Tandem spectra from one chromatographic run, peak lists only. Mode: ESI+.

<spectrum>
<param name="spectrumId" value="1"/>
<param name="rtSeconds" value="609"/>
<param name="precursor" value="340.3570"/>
<ions>
<p MZ="88.075" i="17"/>
<p MZ="94.068" i="10"/>
<p MZ="144.091" i="16"/>
<p MZ="159.052" i="8"/>
<p MZ="173.074" i="9"/>
<p MZ="182.104" i="8"/>
<p MZ="184.074" i="7"/>
<p MZ="214.126" i="8"/>
<p MZ="215.098" i="7"/>
<p MZ="228.108" i="7"/>
<p MZ="230.115" i="8"/>
<p MZ="248.116" i="9"/>
<p MZ="250.086" i="10"/>
<p MZ="255.129" i="7"/>
<p MZ="256.263" i="11"/>
<p MZ="258.227" i="8"/>
<p MZ="264.264" i="8"/>
<p MZ="266.136" i="8"/>
<p MZ="270.316" i="7"/>
<p MZ="274.117" i="8"/>
<p MZ="296.146" i="15"/>
<p MZ="296.334" i="10"/>
<p MZ="297.166" i="10"/>
<p MZ="298.315" i="7"/>
<p MZ="314.138" i="7"/>
<p MZ="338.161" i="8"/>
<p MZ="338.354" i="7"/>
<p MZ="340.357" i="100"/>
</ions>
</spectrum>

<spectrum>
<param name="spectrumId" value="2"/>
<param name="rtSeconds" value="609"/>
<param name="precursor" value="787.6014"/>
<ions>
<p MZ="86.093" i="4"/>
<p MZ="184.074" i="100"/>
<p MZ="185.075" i="15"/>
<p MZ="186.078" i="4"/>
<p MZ="579.525" i="4"/>
<p MZ="600.509" i="5"/>
<p MZ="603.526" i="6"/>
<p MZ="605.557" i="8"/>
<p MZ="666.482" i="3"/>
<p MZ="725.525" i="3"/>
<p MZ="783.560" i="6"/>
<p MZ="784.569" i="4"/>
<p MZ="785.594" i="10"/>
<p MZ="787.603" i="12"/>
</ions>
</spectrum>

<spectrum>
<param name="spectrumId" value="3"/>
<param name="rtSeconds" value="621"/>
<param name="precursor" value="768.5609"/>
<ions>
<p MZ="99.078" i="12"/>
<p MZ="109.098" i="10"/>
<p MZ="120.965" i="9"/>
<p MZ="137.131" i="10"/>
<p MZ="139.152" i="12"/>
<p MZ="139.948" i="9"/>
<p MZ="146.982" i="21"/>
<p MZ="149.126" i="9"/>
<p MZ="164.008" i="21"/>
<p MZ="184.073" i="100"/>
<p MZ="203.130" i="10"/>
<p MZ="226.959" i="9"/>
<p MZ="325.227" i="9"/>
<p MZ="437.352" i="9"/>
<p MZ="459.317" i="10"/>
<p MZ="467.376" i="12"/>
<p MZ="471.056" i="12"/>
<p MZ="475.341" i="9"/>
<p MZ="493.382" i="10"/>
<p MZ="515.278" i="9"/>
<p MZ="575.521" i="10"/>
<p MZ="578.518" i="9"/>
<p MZ="579.514" i="9"/>
<p MZ="604.530" i="10"/>
<p MZ="605.551" i="15"/>
<p MZ="625.515" i="19"/>
<p MZ="631.564" i="10"/>
<p MZ="710.511" i="15"/>
</ions>
</spectrum>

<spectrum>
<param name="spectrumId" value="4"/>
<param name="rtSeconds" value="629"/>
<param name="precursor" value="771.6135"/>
<ions>
<p MZ="110.946" i="6"/>
<p MZ="120.966" i="7"/>
<p MZ="164.008" i="10"/>
<p MZ="180.122" i="6"/>
<p MZ="184.074" i="74"/>
<p MZ="185.078" i="6"/>
<p MZ="214.123" i="6"/>
<p MZ="319.222" i="6"/>
<p MZ="355.266" i="7"/>
<p MZ="467.358" i="6"/>
<p MZ="468.381" i="8"/>
<p MZ="489.353" i="9"/>
<p MZ="493.386" i="7"/>
<p MZ="495.393" i="7"/>
<p MZ="510.354" i="6"/>
<p MZ="515.373" i="11"/>
<p MZ="575.476" i="6"/>
<p MZ="599.506" i="7"/>
<p MZ="627.539" i="14"/>
<p MZ="629.538" i="9"/>
<p MZ="630.508" i="7"/>
<p MZ="631.581" i="10"/>
<p MZ="633.579" i="9"/>
<p MZ="753.138" i="6"/>
<p MZ="768.578" i="7"/>
<p MZ="769.601" i="8"/>
<p MZ="769.725" i="7"/>
<p MZ="771.612" i="100"/>
</ions>
</spectrum>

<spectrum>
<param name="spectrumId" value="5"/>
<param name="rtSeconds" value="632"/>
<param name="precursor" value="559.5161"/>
<ions>
<p MZ="104.008" i="6"/>
<p MZ="149.097" i="6"/>
<p MZ="165.085" i="5"/>
<p MZ="184.076" i="6"/>
<p MZ="184.888" i="5"/>
<p MZ="188.973" i="5"/>
<p MZ="203.107" i="5"/>
<p MZ="239.245" i="6"/>
<p MZ="249.216" i="6"/>
<p MZ="278.094" i="6"/>
<p MZ="307.103" i="5"/>
<p MZ="307.274" i="4"/>
<p MZ="334.316" i="5"/>
<p MZ="352.353" i="4"/>
<p MZ="364.724" i="5"/>
<p MZ="401.378" i="4"/>
<p MZ="441.518" i="4"/>
<p MZ="467.550" i="6"/>
<p MZ="480.765" i="4"/>
<p MZ="498.500" i="5"/>
<p MZ="519.408" i="10"/>
<p MZ="522.327" i="5"/>
<p MZ="540.917" i="7"/>
<p MZ="555.906" i="4"/>
<p MZ="556.542" i="5"/>
<p MZ="556.578" i="8"/>
<p MZ="557.580" i="4"/>
<p MZ="559.517" i="100"/>
</ions>
</spectrum>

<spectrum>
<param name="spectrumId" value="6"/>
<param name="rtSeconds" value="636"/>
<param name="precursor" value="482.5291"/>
<ions>
<p MZ="102.099" i="10"/>
<p MZ="120.158" i="9"/>
<p MZ="195.011" i="11"/>
<p MZ="205.121" i="10"/>
<p MZ="213.824" i="9"/>
<p MZ="226.254" i="12"/>
<p MZ="227.254" i="10"/>
<p MZ="228.265" i="18"/>
<p MZ="230.279" i="9"/>
<p MZ="254.286" i="42"/>
<p MZ="255.278" i="9"/>
<p MZ="256.260" i="13"/>
<p MZ="258.154" i="9"/>
<p MZ="282.313" i="8"/>
<p MZ="322.343" i="8"/>
<p MZ="322.373" i="10"/>
<p MZ="338.674" i="10"/>
<p MZ="341.333" i="13"/>
<p MZ="345.036" i="8"/>
<p MZ="347.696" i="11"/>
<p MZ="368.771" i="11"/>
<p MZ="370.315" i="9"/>
<p MZ="382.361" i="9"/>
<p MZ="439.386" i="13"/>
<p MZ="463.780" i="10"/>
<p MZ="464.513" i="18"/>
<p MZ="480.547" i="91"/>
<p MZ="482.529" i="100"/>
</ions>
</spectrum>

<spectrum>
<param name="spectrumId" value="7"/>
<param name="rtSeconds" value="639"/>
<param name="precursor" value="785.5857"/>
<ions>
<p MZ="146.984" i="19"/>
<p MZ="164.006" i="5"/>
<p MZ="184.073" i="100"/>
<p MZ="185.077" i="5"/>
<p MZ="185.987" i="5"/>
<p MZ="189.093" i="5"/>
<p MZ="212.097" i="5"/>
<p MZ="256.820" i="5"/>
<p MZ="263.231" i="4"/>
<p MZ="319.218" i="7"/>
<p MZ="320.233" i="5"/>
<p MZ="433.000" i="4"/>
<p MZ="482.356" i="4"/>
<p MZ="552.852" i="4"/>
<p MZ="573.362" i="4"/>
<p MZ="576.481" i="5"/>
<p MZ="577.517" i="7"/>
<p MZ="578.508" i="7"/>
<p MZ="599.495" i="12"/>
<p MZ="600.514" i="11"/>
<p MZ="605.546" i="5"/>
<p MZ="620.086" i="5"/>
<p MZ="723.486" i="6"/>
<p MZ="724.500" i="5"/>
<p MZ="725.498" i="6"/>
<p MZ="782.566" i="13"/>
<p MZ="783.570" i="14"/>
<p MZ="785.581" i="25"/>
</ions>
</spectrum>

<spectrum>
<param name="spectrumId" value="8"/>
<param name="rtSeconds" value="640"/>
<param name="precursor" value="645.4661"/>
<ions>
<p MZ="117.090" i="15"/>
<p MZ="149.024" i="13"/>
<p MZ="172.131" i="15"/>
<p MZ="174.158" i="15"/>
<p MZ="197.075" i="12"/>
<p MZ="207.166" i="13"/>
<p MZ="223.068" i="15"/>
<p MZ="248.241" i="13"/>
<p MZ="249.147" i="13"/>
<p MZ="250.252" i="16"/>
<p MZ="262.247" i="17"/>
<p MZ="264.271" i="33"/>
<p MZ="282.282" i="21"/>
<p MZ="284.260" i="15"/>
<p MZ="309.207" i="17"/>
<p MZ="333.189" i="14"/>
<p MZ="335.223" i="12"/>
<p MZ="348.266" i="13"/>
<p MZ="355.372" i="16"/>
<p MZ="390.205" i="13"/>
<p MZ="391.270" i="13"/>
<p MZ="400.286" i="13"/>
<p MZ="435.286" i="20"/>
<p MZ="465.449" i="15"/>
<p MZ="585.578" i="16"/>
<p MZ="587.555" i="20"/>
<p MZ="609.479" i="22"/>
<p MZ="645.466" i="100"/>
</ions>
</spectrum>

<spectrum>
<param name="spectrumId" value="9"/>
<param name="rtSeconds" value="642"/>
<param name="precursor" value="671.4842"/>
<ions>
<p MZ="121.872" i="16"/>
<p MZ="149.085" i="15"/>
<p MZ="184.022" i="12"/>
<p MZ="233.900" i="11"/>
<p MZ="264.274" i="18"/>
<p MZ="265.277" i="14"/>
<p MZ="283.277" i="16"/>
<p MZ="311.292" i="14"/>
<p MZ="324.256" i="11"/>
<p MZ="333.207" i="18"/>
<p MZ="334.207" i="10"/>
<p MZ="339.290" i="18"/>
<p MZ="340.285" i="11"/>
<p MZ="391.252" i="13"/>
<p MZ="459.274" i="12"/>
<p MZ="477.463" i="10"/>
<p MZ="493.380" i="11"/>
<p MZ="533.450" i="24"/>
<p MZ="533.481" i="10"/>
<p MZ="535.484" i="11"/>
<p MZ="538.534" i="11"/>
<p MZ="551.509" i="12"/>
<p MZ="589.496" i="13"/>
<p MZ="616.504" i="12"/>
<p MZ="667.599" i="13"/>
<p MZ="668.581" i="10"/>
<p MZ="669.429" i="18"/>
<p MZ="671.479" i="100"/>
</ions>
</spectrum>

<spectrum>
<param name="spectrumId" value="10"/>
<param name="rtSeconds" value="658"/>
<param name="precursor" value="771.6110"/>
<ions>
<p MZ="174.114" i="5"/>
<p MZ="183.114" i="6"/>
<p MZ="184.073" i="30"/>
<p MZ="195.100" i="10"/>
<p MZ="196.102" i="7"/>
<p MZ="198.088" i="7"/>
<p MZ="228.133" i="6"/>
<p MZ="257.095" i="5"/>
<p MZ="265.250" i="9"/>
<p MZ="294.224" i="6"/>
<p MZ="465.357" i="5"/>
<p MZ="467.370" i="7"/>
<p MZ="485.410" i="6"/>
<p MZ="487.343" i="8"/>
<p MZ="489.357" i="17"/>
<p MZ="493.361" i="6"/>
<p MZ="494.390" i="7"/>
<p MZ="515.354" i="9"/>
<p MZ="516.370" i="5"/>
<p MZ="577.507" i="6"/>
<p MZ="579.524" i="7"/>
<p MZ="641.499" i="5"/>
<p MZ="646.359" i="5"/>
<p MZ="708.539" i="6"/>
<p MZ="709.514" i="9"/>
<p MZ="768.549" i="9"/>
<p MZ="769.595" i="12"/>
<p MZ="771.610" i="100"/>
</ions>
</spectrum>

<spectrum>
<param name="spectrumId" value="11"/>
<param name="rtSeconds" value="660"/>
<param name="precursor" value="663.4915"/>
<ions>
<p MZ="95.085" i="12"/>
<p MZ="111.116" i="12"/>
<p MZ="153.161" i="13"/>
<p MZ="173.135" i="10"/>
<p MZ="193.153" i="11"/>
<p MZ="199.079" i="11"/>
<p MZ="264.267" i="16"/>
<p MZ="267.276" i="10"/>
<p MZ="268.255" i="11"/>
<p MZ="282.280" i="10"/>
<p MZ="335.244" i="10"/>
<p MZ="362.306" i="10"/>
<p MZ="365.226" i="11"/>
<p MZ="384.331" i="10"/>
<p MZ="421.268" i="31"/>
<p MZ="422.279" i="17"/>
<p MZ="502.507" i="12"/>
<p MZ="505.100" i="12"/>
<p MZ="522.516" i="10"/>
<p MZ="524.470" i="12"/>
<p MZ="576.462" i="27"/>
<p MZ="577.471" i="13"/>
<p MZ="607.398" i="11"/>
<p MZ="645.493" i="11"/>
<p MZ="660.639" i="21"/>
<p MZ="661.496" i="10"/>
<p MZ="661.579" i="12"/>
<p MZ="663.489" i="100"/>
</ions>
</spectrum>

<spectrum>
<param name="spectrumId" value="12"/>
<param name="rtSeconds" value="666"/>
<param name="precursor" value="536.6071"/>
<ions>
<p MZ="123.118" i="10"/>
<p MZ="137.129" i="12"/>
<p MZ="187.128" i="11"/>
<p MZ="219.064" i="10"/>
<p MZ="254.244" i="9"/>
<p MZ="255.294" i="9"/>
<p MZ="256.259" i="10"/>
<p MZ="257.991" i="11"/>
<p MZ="260.979" i="9"/>
<p MZ="264.273" i="29"/>
<p MZ="268.299" i="13"/>
<p MZ="281.296" i="13"/>
<p MZ="282.277" i="73"/>
<p MZ="283.286" i="16"/>
<p MZ="284.163" i="14"/>
<p MZ="284.297" i="22"/>
<p MZ="299.302" i="19"/>
<p MZ="310.324" i="9"/>
<p MZ="333.405" i="13"/>
<p MZ="375.786" i="10"/>
<p MZ="381.802" i="9"/>
<p MZ="384.338" i="9"/>
<p MZ="489.355" i="10"/>
<p MZ="492.550" i="12"/>
<p MZ="520.581" i="14"/>
<p MZ="534.548" i="10"/>
<p MZ="534.592" i="9"/>
<p MZ="536.612" i="100"/>
</ions>
</spectrum>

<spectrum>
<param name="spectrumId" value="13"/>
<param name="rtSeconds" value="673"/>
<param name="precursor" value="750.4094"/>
<ions>
<p MZ="109.101" i="17"/>
<p MZ="164.009" i="30"/>
<p MZ="165.157" i="15"/>
<p MZ="184.072" i="22"/>
<p MZ="191.130" i="15"/>
<p MZ="193.155" i="13"/>
<p MZ="251.002" i="14"/>
<p MZ="263.245" i="15"/>
<p MZ="345.195" i="13"/>
<p MZ="388.152" i="13"/>
<p MZ="437.431" i="13"/>
<p MZ="477.351" i="13"/>
<p MZ="522.310" i="20"/>
<p MZ="574.450" i="12"/>
<p MZ="587.473" i="16"/>
<p MZ="602.514" i="14"/>
<p MZ="605.565" i="19"/>
<p MZ="606.559" i="16"/>
<p MZ="607.555" i="16"/>
<p MZ="615.493" i="13"/>
<p MZ="685.474" i="15"/>
<p MZ="686.463" i="14"/>
<p MZ="709.379" i="100"/>
<p MZ="710.383" i="36"/>
<p MZ="711.381" i="70"/>
<p MZ="712.390" i="22"/>
<p MZ="747.513" i="18"/>
<p MZ="747.686" i="13"/>
</ions>
</spectrum>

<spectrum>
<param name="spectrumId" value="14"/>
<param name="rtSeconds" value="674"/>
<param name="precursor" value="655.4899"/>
<ions>
<p MZ="135.120" i="9"/>
<p MZ="149.139" i="13"/>
<p MZ="162.044" i="10"/>
<p MZ="166.090" i="9"/>
<p MZ="169.127" i="12"/>
<p MZ="177.112" i="11"/>
<p MZ="186.142" i="12"/>
<p MZ="237.226" i="13"/>
<p MZ="242.014" i="10"/>
<p MZ="248.044" i="9"/>
<p MZ="253.136" i="10"/>
<p MZ="261.217" i="11"/>
<p MZ="294.248" i="20"/>
<p MZ="295.281" i="12"/>
<p MZ="327.115" i="12"/>
<p MZ="346.829" i="12"/>
<p MZ="355.130" i="11"/>
<p MZ="402.219" i="9"/>
<p MZ="437.239" i="10"/>
<p MZ="487.330" i="11"/>
<p MZ="507.367" i="11"/>
<p MZ="560.349" i="9"/>
<p MZ="578.994" i="10"/>
<p MZ="587.313" i="10"/>
<p MZ="588.525" i="24"/>
<p MZ="589.532" i="21"/>
<p MZ="625.063" i="11"/>
<p MZ="655.490" i="100"/>
</ions>
</spectrum>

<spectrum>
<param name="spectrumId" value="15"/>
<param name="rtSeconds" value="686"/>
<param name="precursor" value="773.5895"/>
<ions>
<p MZ="105.073" i="13"/>
<p MZ="123.014" i="14"/>
<p MZ="164.006" i="14"/>
<p MZ="165.121" i="18"/>
<p MZ="184.073" i="92"/>
<p MZ="185.079" i="25"/>
<p MZ="198.090" i="15"/>
<p MZ="239.229" i="15"/>
<p MZ="280.263" i="15"/>
<p MZ="299.717" i="14"/>
<p MZ="308.263" i="13"/>
<p MZ="322.294" i="14"/>
<p MZ="331.263" i="14"/>
<p MZ="333.201" i="15"/>
<p MZ="471.271" i="15"/>
<p MZ="487.426" i="13"/>
<p MZ="488.343" i="14"/>
<p MZ="489.130" i="14"/>
<p MZ="489.284" i="19"/>
<p MZ="491.339" i="16"/>
<p MZ="605.478" i="13"/>
<p MZ="606.505" i="13"/>
<p MZ="617.531" i="16"/>
<p MZ="633.581" i="13"/>
<p MZ="701.596" i="15"/>
<p MZ="710.093" i="14"/>
<p MZ="771.608" i="100"/>
<p MZ="773.591" i="72"/>
</ions>
</spectrum>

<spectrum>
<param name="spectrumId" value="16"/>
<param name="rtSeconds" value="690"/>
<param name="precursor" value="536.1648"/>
<ions>
<p MZ="90.976" i="17"/>
<p MZ="147.070" i="21"/>
<p MZ="149.046" i="25"/>
<p MZ="167.054" i="41"/>
<p MZ="223.061" i="16"/>
<p MZ="239.102" i="25"/>
<p MZ="262.253" i="28"/>
<p MZ="264.270" i="28"/>
<p MZ="265.276" i="16"/>
<p MZ="281.051" i="81"/>
<p MZ="281.290" i="18"/>
<p MZ="282.054" i="18"/>
<p MZ="282.282" i="28"/>
<p MZ="283.320" i="15"/>
<p MZ="299.062" i="100"/>
<p MZ="299.105" i="16"/>
<p MZ="300.063" i="28"/>
<p MZ="300.307" i="23"/>
<p MZ="313.117" i="16"/>
<p MZ="344.979" i="27"/>
<p MZ="359.033" i="16"/>
<p MZ="360.028" i="23"/>
<p MZ="415.036" i="60"/>
<p MZ="416.055" i="21"/>
<p MZ="480.245" i="18"/>
<p MZ="503.111" i="29"/>
<p MZ="504.105" i="16"/>
<p MZ="534.505" i="18"/>
</ions>
</spectrum>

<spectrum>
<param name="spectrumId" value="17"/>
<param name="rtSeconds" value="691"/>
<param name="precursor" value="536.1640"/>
<ions>
<p MZ="149.047" i="54"/>
<p MZ="167.053" i="27"/>
<p MZ="223.061" i="25"/>
<p MZ="239.090" i="24"/>
<p MZ="256.298" i="27"/>
<p MZ="257.850" i="24"/>
<p MZ="262.248" i="26"/>
<p MZ="278.704" i="30"/>
<p MZ="281.053" i="70"/>
<p MZ="281.293" i="26"/>
<p MZ="282.279" i="57"/>
<p MZ="284.294" i="31"/>
<p MZ="299.061" i="80"/>
<p MZ="299.307" i="57"/>
<p MZ="300.060" i="36"/>
<p MZ="300.303" i="25"/>
<p MZ="301.058" i="100"/>
<p MZ="301.103" i="28"/>
<p MZ="359.019" i="25"/>
<p MZ="359.056" i="26"/>
<p MZ="420.432" i="25"/>
<p MZ="441.071" i="25"/>
<p MZ="470.356" i="32"/>
<p MZ="503.110" i="33"/>
<p MZ="505.107" i="24"/>
<p MZ="506.106" i="26"/>
<p MZ="519.151" i="33"/>
<p MZ="534.555" i="29"/>
</ions>
</spectrum>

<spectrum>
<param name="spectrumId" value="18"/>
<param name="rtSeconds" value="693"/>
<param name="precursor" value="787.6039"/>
<ions>
<p MZ="86.099" i="11"/>
<p MZ="98.986" i="9"/>
<p MZ="99.045" i="14"/>
<p MZ="127.006" i="12"/>
<p MZ="146.981" i="9"/>
<p MZ="172.980" i="10"/>
<p MZ="180.128" i="11"/>
<p MZ="184.075" i="100"/>
<p MZ="216.922" i="9"/>
<p MZ="229.113" i="10"/>
<p MZ="321.225" i="12"/>
<p MZ="332.256" i="11"/>
<p MZ="339.286" i="12"/>
<p MZ="492.368" i="11"/>
<p MZ="516.385" i="9"/>
<p MZ="549.412" i="9"/>
<p MZ="598.578" i="9"/>
<p MZ="625.507" i="9"/>
<p MZ="677.773" i="11"/>
<p MZ="723.478" i="10"/>
<p MZ="724.497" i="10"/>
<p MZ="725.494" i="15"/>
<p MZ="726.430" i="11"/>
<p MZ="740.589" i="10"/>
<p MZ="745.493" i="10"/>
<p MZ="772.596" i="9"/>
<p MZ="784.576" i="9"/>
<p MZ="785.593" i="23"/>
</ions>
</spectrum>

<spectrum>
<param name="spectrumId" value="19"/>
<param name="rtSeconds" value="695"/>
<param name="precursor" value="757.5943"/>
<ions>
<p MZ="87.044" i="4"/>
<p MZ="98.982" i="4"/>
<p MZ="123.947" i="4"/>
<p MZ="146.980" i="6"/>
<p MZ="184.074" i="100"/>
<p MZ="185.081" i="6"/>
<p MZ="226.958" i="4"/>
<p MZ="239.234" i="4"/>
<p MZ="367.364" i="4"/>
<p MZ="368.241" i="4"/>
<p MZ="378.269" i="4"/>
<p MZ="454.351" i="5"/>
<p MZ="454.915" i="4"/>
<p MZ="462.361" i="4"/>
<p MZ="465.936" i="4"/>
<p MZ="476.327" i="4"/>
<p MZ="476.361" i="5"/>
<p MZ="501.351" i="5"/>
<p MZ="503.364" i="4"/>
<p MZ="551.499" i="4"/>
<p MZ="613.492" i="4"/>
<p MZ="632.493" i="7"/>
<p MZ="688.622" i="8"/>
<p MZ="697.493" i="5"/>
<p MZ="699.491" i="7"/>
<p MZ="700.487" i="11"/>
<p MZ="701.483" i="6"/>
<p MZ="757.598" i="33"/>
</ions>
</spectrum>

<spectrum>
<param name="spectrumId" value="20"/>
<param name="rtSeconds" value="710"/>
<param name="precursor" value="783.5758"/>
<ions>
<p MZ="81.069" i="21"/>
<p MZ="86.096" i="41"/>
<p MZ="146.978" i="67"/>
<p MZ="171.102" i="20"/>
<p MZ="184.075" i="100"/>
<p MZ="185.077" i="23"/>
<p MZ="200.122" i="20"/>
<p MZ="211.101" i="27"/>
<p MZ="227.132" i="54"/>
<p MZ="265.255" i="26"/>
<p MZ="398.267" i="19"/>
<p MZ="483.366" i="20"/>
<p MZ="509.386" i="42"/>
<p MZ="510.382" i="19"/>
<p MZ="531.364" i="28"/>
<p MZ="577.530" i="21"/>
<p MZ="578.528" i="24"/>
<p MZ="597.483" i="26"/>
<p MZ="599.496" i="20"/>
<p MZ="605.541" i="27"/>
<p MZ="640.365" i="19"/>
<p MZ="722.546" i="19"/>
<p MZ="723.496" i="35"/>
<p MZ="780.569" i="43"/>
<p MZ="781.562" i="20"/>
<p MZ="781.695" i="23"/>
<p MZ="781.846" i="21"/>
<p MZ="783.579" i="55"/>
</ions>
</spectrum>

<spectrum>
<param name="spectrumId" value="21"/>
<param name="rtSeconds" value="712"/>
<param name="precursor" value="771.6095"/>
<ions>
<p MZ="117.056" i="8"/>
<p MZ="124.157" i="7"/>
<p MZ="127.107" i="7"/>
<p MZ="132.101" i="7"/>
<p MZ="146.981" i="8"/>
<p MZ="151.143" i="7"/>
<p MZ="165.162" i="8"/>
<p MZ="184.073" i="44"/>
<p MZ="195.011" i="7"/>
<p MZ="195.101" i="25"/>
<p MZ="196.109" i="8"/>
<p MZ="213.109" i="7"/>
<p MZ="325.923" i="7"/>
<p MZ="489.353" i="13"/>
<p MZ="493.398" i="9"/>
<p MZ="494.392" i="10"/>
<p MZ="515.372" i="9"/>
<p MZ="565.533" i="7"/>
<p MZ="577.511" i="8"/>
<p MZ="579.538" i="8"/>
<p MZ="599.505" i="15"/>
<p MZ="628.538" i="10"/>
<p MZ="629.495" i="8"/>
<p MZ="685.666" i="8"/>
<p MZ="693.460" i="7"/>
<p MZ="756.538" i="7"/>
<p MZ="769.585" i="36"/>
<p MZ="771.607" i="100"/>
</ions>
</spectrum>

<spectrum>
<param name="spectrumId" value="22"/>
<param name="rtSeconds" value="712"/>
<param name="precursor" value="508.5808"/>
<ions>
<p MZ="125.133" i="12"/>
<p MZ="131.086" i="12"/>
<p MZ="139.072" i="10"/>
<p MZ="170.083" i="13"/>
<p MZ="178.119" i="9"/>
<p MZ="228.226" i="10"/>
<p MZ="240.239" i="15"/>
<p MZ="242.280" i="11"/>
<p MZ="250.256" i="9"/>
<p MZ="256.257" i="12"/>
<p MZ="256.296" i="12"/>
<p MZ="268.297" i="10"/>
<p MZ="269.226" i="11"/>
<p MZ="270.315" i="17"/>
<p MZ="284.298" i="9"/>
<p MZ="291.957" i="9"/>
<p MZ="312.323" i="23"/>
<p MZ="346.134" i="10"/>
<p MZ="408.410" i="12"/>
<p MZ="429.337" i="9"/>
<p MZ="442.062" i="10"/>
<p MZ="447.304" i="11"/>
<p MZ="448.305" i="16"/>
<p MZ="449.179" i="9"/>
<p MZ="464.521" i="10"/>
<p MZ="492.547" i="10"/>
<p MZ="506.526" i="14"/>
<p MZ="508.582" i="100"/>
</ions>
</spectrum>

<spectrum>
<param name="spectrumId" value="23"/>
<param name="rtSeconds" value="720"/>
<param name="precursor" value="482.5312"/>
<ions>
<p MZ="104.009" i="12"/>
<p MZ="144.073" i="10"/>
<p MZ="144.111" i="11"/>
<p MZ="154.088" i="9"/>
<p MZ="182.185" i="14"/>
<p MZ="219.203" i="8"/>
<p MZ="226.255" i="18"/>
<p MZ="230.246" i="13"/>
<p MZ="238.250" i="10"/>
<p MZ="243.289" i="11"/>
<p MZ="254.284" i="39"/>
<p MZ="255.292" i="10"/>
<p MZ="256.105" i="13"/>
<p MZ="256.261" i="10"/>
<p MZ="256.309" i="11"/>
<p MZ="258.285" i="23"/>
<p MZ="284.308" i="10"/>
<p MZ="310.353" i="9"/>
<p MZ="338.342" i="8"/>
<p MZ="380.421" i="9"/>
<p MZ="457.735" i="10"/>
<p MZ="464.520" i="31"/>
<p MZ="465.525" i="9"/>
<p MZ="466.538" i="10"/>
<p MZ="479.552" i="11"/>
<p MZ="480.357" i="17"/>
<p MZ="480.552" i="100"/>
<p MZ="482.534" i="60"/>
</ions>
</spectrum>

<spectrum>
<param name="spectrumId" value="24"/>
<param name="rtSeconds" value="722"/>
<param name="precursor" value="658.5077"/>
<ions>
<p MZ="109.105" i="14"/>
<p MZ="125.093" i="14"/>
<p MZ="158.967" i="23"/>
<p MZ="177.107" i="22"/>
<p MZ="216.925" i="18"/>
<p MZ="264.239" i="14"/>
<p MZ="283.173" i="13"/>
<p MZ="294.244" i="18"/>
<p MZ="301.221" i="14"/>
<p MZ="308.300" i="15"/>
<p MZ="319.224" i="23"/>
<p MZ="334.026" i="15"/>
<p MZ="342.300" i="13"/>
<p MZ="370.261" i="13"/>
<p MZ="377.167" i="17"/>
<p MZ="378.237" i="12"/>
<p MZ="423.254" i="12"/>
<p MZ="500.522" i="14"/>
<p MZ="523.473" i="14"/>
<p MZ="533.499" i="14"/>
<p MZ="542.375" i="12"/>
<p MZ="575.494" i="14"/>
<p MZ="592.528" i="18"/>
<p MZ="613.464" i="12"/>
<p MZ="625.695" i="14"/>
<p MZ="655.936" i="13"/>
<p MZ="656.430" i="13"/>
<p MZ="658.515" i="100"/>
</ions>
</spectrum>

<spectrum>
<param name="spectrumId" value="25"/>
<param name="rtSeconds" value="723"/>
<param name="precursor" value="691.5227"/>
<ions>
<p MZ="97.104" i="6"/>
<p MZ="106.051" i="6"/>
<p MZ="110.018" i="12"/>
<p MZ="137.140" i="5"/>
<p MZ="209.149" i="6"/>
<p MZ="216.927" i="6"/>
<p MZ="227.122" i="6"/>
<p MZ="230.034" i="6"/>
<p MZ="233.229" i="6"/>
<p MZ="264.271" i="6"/>
<p MZ="324.332" i="7"/>
<p MZ="348.252" i="6"/>
<p MZ="364.394" i="6"/>
<p MZ="435.277" i="16"/>
<p MZ="436.280" i="7"/>
<p MZ="437.287" i="6"/>
<p MZ="465.202" i="6"/>
<p MZ="481.568" i="6"/>
<p MZ="508.532" i="7"/>
<p MZ="549.493" i="9"/>
<p MZ="604.494" i="17"/>
<p MZ="605.491" i="9"/>
<p MZ="668.293" i="7"/>
<p MZ="673.517" i="11"/>
<p MZ="688.522" i="6"/>
<p MZ="688.673" i="7"/>
<p MZ="689.545" i="9"/>
<p MZ="691.522" i="100"/>
</ions>
</spectrum>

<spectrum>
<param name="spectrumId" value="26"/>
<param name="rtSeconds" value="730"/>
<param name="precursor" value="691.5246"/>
<ions>
<p MZ="106.058" i="6"/>
<p MZ="121.099" i="7"/>
<p MZ="128.032" i="10"/>
<p MZ="152.115" i="6"/>
<p MZ="155.027" i="5"/>
<p MZ="167.040" i="6"/>
<p MZ="184.902" i="5"/>
<p MZ="231.173" i="7"/>
<p MZ="233.227" i="5"/>
<p MZ="254.993" i="8"/>
<p MZ="283.270" i="6"/>
<p MZ="285.926" i="7"/>
<p MZ="299.127" i="6"/>
<p MZ="307.205" i="6"/>
<p MZ="310.265" i="7"/>
<p MZ="417.277" i="7"/>
<p MZ="435.290" i="21"/>
<p MZ="436.285" i="6"/>
<p MZ="449.222" i="6"/>
<p MZ="488.069" i="6"/>
<p MZ="502.299" i="6"/>
<p MZ="550.491" i="6"/>
<p MZ="586.463" i="7"/>
<p MZ="601.973" i="5"/>
<p MZ="604.495" i="10"/>
<p MZ="674.565" i="6"/>
<p MZ="689.431" i="6"/>
<p MZ="691.523" i="100"/>
</ions>
</spectrum>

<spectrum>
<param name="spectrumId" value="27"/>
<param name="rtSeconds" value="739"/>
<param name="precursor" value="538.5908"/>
<ions>
<p MZ="97.116" i="13"/>
<p MZ="135.010" i="14"/>
<p MZ="158.975" i="13"/>
<p MZ="162.907" i="12"/>
<p MZ="195.042" i="12"/>
<p MZ="231.055" i="14"/>
<p MZ="254.289" i="16"/>
<p MZ="264.269" i="23"/>
<p MZ="280.297" i="14"/>
<p MZ="281.313" i="15"/>
<p MZ="282.279" i="62"/>
<p MZ="282.311" i="37"/>
<p MZ="283.277" i="14"/>
<p MZ="284.323" i="16"/>
<p MZ="285.161" i="15"/>
<p MZ="291.086" i="13"/>
<p MZ="300.311" i="21"/>
<p MZ="348.031" i="13"/>
<p MZ="422.393" i="14"/>
<p MZ="480.248" i="13"/>
<p MZ="483.534" i="16"/>
<p MZ="494.162" i="14"/>
<p MZ="497.317" i="15"/>
<p MZ="518.543" i="14"/>
<p MZ="520.587" i="26"/>
<p MZ="536.581" i="73"/>
<p MZ="536.614" i="100"/>
<p MZ="538.592" i="37"/>
</ions>
</spectrum>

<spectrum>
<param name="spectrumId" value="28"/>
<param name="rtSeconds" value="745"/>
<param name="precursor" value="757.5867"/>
<ions>
<p MZ="86.101" i="8"/>
<p MZ="141.093" i="5"/>
<p MZ="146.980" i="8"/>
<p MZ="164.014" i="6"/>
<p MZ="181.083" i="6"/>
<p MZ="182.120" i="7"/>
<p MZ="184.074" i="100"/>
<p MZ="184.112" i="6"/>
<p MZ="185.074" i="9"/>
<p MZ="186.076" i="5"/>
<p MZ="290.226" i="6"/>
<p MZ="319.222" i="5"/>
<p MZ="354.901" i="5"/>
<p MZ="389.350" i="6"/>
<p MZ="420.048" i="6"/>
<p MZ="439.211" i="7"/>
<p MZ="477.357" i="6"/>
<p MZ="484.861" i="5"/>
<p MZ="496.326" i="9"/>
<p MZ="563.495" i="6"/>
<p MZ="569.442" i="5"/>
<p MZ="573.486" i="7"/>
<p MZ="591.554" i="5"/>
<p MZ="599.510" i="7"/>
<p MZ="620.532" i="6"/>
<p MZ="738.536" i="5"/>
<p MZ="755.500" i="6"/>
<p MZ="757.589" i="21"/>
</ions>
</spectrum>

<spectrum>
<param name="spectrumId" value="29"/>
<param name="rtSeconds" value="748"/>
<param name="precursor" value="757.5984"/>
<ions>
<p MZ="97.100" i="7"/>
<p MZ="99.113" i="6"/>
<p MZ="140.108" i="8"/>
<p MZ="146.978" i="7"/>
<p MZ="156.106" i="8"/>
<p MZ="179.051" i="8"/>
<p MZ="184.074" i="100"/>
<p MZ="185.085" i="8"/>
<p MZ="185.988" i="8"/>
<p MZ="195.145" i="9"/>
<p MZ="216.048" i="7"/>
<p MZ="280.161" i="10"/>
<p MZ="293.151" i="7"/>
<p MZ="339.293" i="9"/>
<p MZ="355.060" i="7"/>
<p MZ="405.300" i="6"/>
<p MZ="475.351" i="7"/>
<p MZ="478.355" i="6"/>
<p MZ="483.355" i="7"/>
<p MZ="504.377" i="6"/>
<p MZ="551.500" i="6"/>
<p MZ="574.118" i="6"/>
<p MZ="582.483" i="6"/>
<p MZ="617.504" i="6"/>
<p MZ="619.006" i="6"/>
<p MZ="753.548" i="6"/>
<p MZ="755.466" i="6"/>
<p MZ="757.597" i="30"/>
</ions>
</spectrum>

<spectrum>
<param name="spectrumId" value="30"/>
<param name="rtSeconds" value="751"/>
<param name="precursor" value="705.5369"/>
<ions>
<p MZ="101.073" i="12"/>
<p MZ="106.966" i="11"/>
<p MZ="107.974" i="9"/>
<p MZ="115.077" i="11"/>
<p MZ="135.118" i="9"/>
<p MZ="147.019" i="10"/>
<p MZ="184.014" i="10"/>
<p MZ="184.072" i="73"/>
<p MZ="226.947" i="10"/>
<p MZ="299.264" i="9"/>
<p MZ="303.186" i="9"/>
<p MZ="307.292" i="9"/>
<p MZ="317.264" i="9"/>
<p MZ="335.221" i="8"/>
<p MZ="358.302" i="9"/>
<p MZ="370.272" i="13"/>
<p MZ="432.381" i="9"/>
<p MZ="435.278" i="13"/>
<p MZ="523.595" i="9"/>
<p MZ="538.667" i="10"/>
<p MZ="618.512" i="14"/>
<p MZ="618.797" i="10"/>
<p MZ="620.489" i="10"/>
<p MZ="640.499" i="16"/>
<p MZ="643.541" i="10"/>
<p MZ="702.713" i="10"/>
<p MZ="703.557" i="36"/>
<p MZ="705.538" i="100"/>
</ions>
</spectrum>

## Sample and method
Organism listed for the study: Homo sapiens
Mass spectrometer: maXis
Preparation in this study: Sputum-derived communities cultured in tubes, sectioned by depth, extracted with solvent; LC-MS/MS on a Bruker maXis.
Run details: material: sputum culture section; treatment: tobramycin
Study: 3D WinCF Tubes
